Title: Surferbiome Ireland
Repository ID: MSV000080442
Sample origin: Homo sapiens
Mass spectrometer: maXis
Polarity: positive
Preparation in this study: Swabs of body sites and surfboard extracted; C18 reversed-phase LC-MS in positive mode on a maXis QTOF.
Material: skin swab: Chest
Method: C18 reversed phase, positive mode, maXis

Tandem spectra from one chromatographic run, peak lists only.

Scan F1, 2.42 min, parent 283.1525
123.0810;0.097
153.1376;0.082
164.0887;0.073
167.1216;0.083
186.1750;0.072
219.1404;0.119
225.1100;0.101
247.1320;0.114
249.1128;0.121
265.1433;0.214
266.1422;0.129
267.1559;0.117
281.1487;0.101
283.1513;1.000

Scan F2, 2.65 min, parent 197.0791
86.0967;0.050
109.1000;0.046
115.0807;0.071
126.0525;0.059
137.0592;0.048
137.0952;0.055
139.1111;0.045
163.0439;0.052
163.0995;0.055
170.0573;0.055
171.1087;0.051
179.1013;0.054
181.0809;0.073
197.0784;1.000

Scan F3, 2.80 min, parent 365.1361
141.0871;0.125
149.0604;0.124
151.0388;0.175
164.0477;0.115
167.0712;0.330
189.1291;0.110
211.0734;0.167
231.1472;0.125
240.1640;0.107
329.1683;0.153
331.1905;0.111
349.1753;0.178
363.1441;0.224
365.1367;1.000

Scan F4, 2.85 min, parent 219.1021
105.0336;0.459
110.1113;0.218
143.0656;0.222
155.1042;0.218
174.0645;0.280
175.0704;0.234
183.1016;0.501
185.0319;0.241
186.0625;0.192
191.1026;0.225
201.1129;0.404
201.1515;0.215
203.0674;0.251
219.1039;1.000

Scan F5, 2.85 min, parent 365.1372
88.9848;0.135
111.0268;0.169
127.1101;0.162
143.1033;0.129
153.0537;0.162
163.0817;0.141
167.0699;0.357
176.0740;0.135
187.0899;0.133
207.0955;0.194
229.1479;0.145
246.1401;0.131
283.1203;0.165
365.1362;1.000

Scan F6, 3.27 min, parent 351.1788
151.0977;0.103
165.0602;0.060
203.1271;0.071
212.2710;0.066
215.1070;0.058
222.0958;0.059
225.1635;0.093
250.8373;0.060
333.1759;0.077
333.2676;0.059
335.1485;0.059
341.1263;0.063
349.2028;0.065
351.1782;1.000

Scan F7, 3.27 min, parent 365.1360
95.0827;0.305
153.0883;0.472
181.0491;0.390
209.0885;0.375
229.1180;0.617
248.1363;0.736
248.1841;0.290
258.0795;0.309
293.1394;0.305
328.1613;0.297
347.1790;0.312
349.2019;0.413
363.1809;0.297
365.1390;1.000

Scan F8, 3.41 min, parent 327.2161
93.0729;0.539
95.0498;0.498
125.0956;0.668
143.1057;0.544
165.1240;0.512
181.0876;0.502
183.1008;0.516
195.0970;0.535
209.1576;0.866
211.0722;0.544
291.1961;1.000
293.1724;0.516
307.1497;0.783
325.1620;0.641

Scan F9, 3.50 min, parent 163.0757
105.0349;1.000
123.0772;0.147
125.9866;0.151
126.1148;0.178
131.0487;0.182
131.0874;0.197
139.9844;0.251
144.0398;0.243
163.0737;0.672

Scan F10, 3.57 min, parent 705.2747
123.0800;0.064
151.0780;0.067
163.0755;0.094
169.1044;0.069
181.0500;1.000
181.0938;0.085
199.0583;0.201
219.1003;0.131
343.1040;0.227
344.1062;0.158
365.1380;0.136
365.1901;0.070
391.1730;0.077
393.1812;0.065

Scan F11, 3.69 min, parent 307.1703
83.0529;0.384
107.0492;0.568
131.0477;1.000
140.9880;0.403
141.0919;0.325
165.0933;0.359
166.1242;0.335
181.8148;0.374
193.1250;0.578
213.1262;0.354
285.1106;0.330
289.1675;0.456
291.1817;0.510
307.1691;0.670

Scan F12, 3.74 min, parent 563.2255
152.1012;0.053
249.1097;0.317
283.1702;0.087
307.1675;0.058
332.2198;0.101
335.1797;0.070
337.1051;1.000
337.1655;0.054
337.1930;0.087
338.1076;0.316
339.1069;0.062
354.1946;0.061
365.1367;0.058
511.2921;0.057
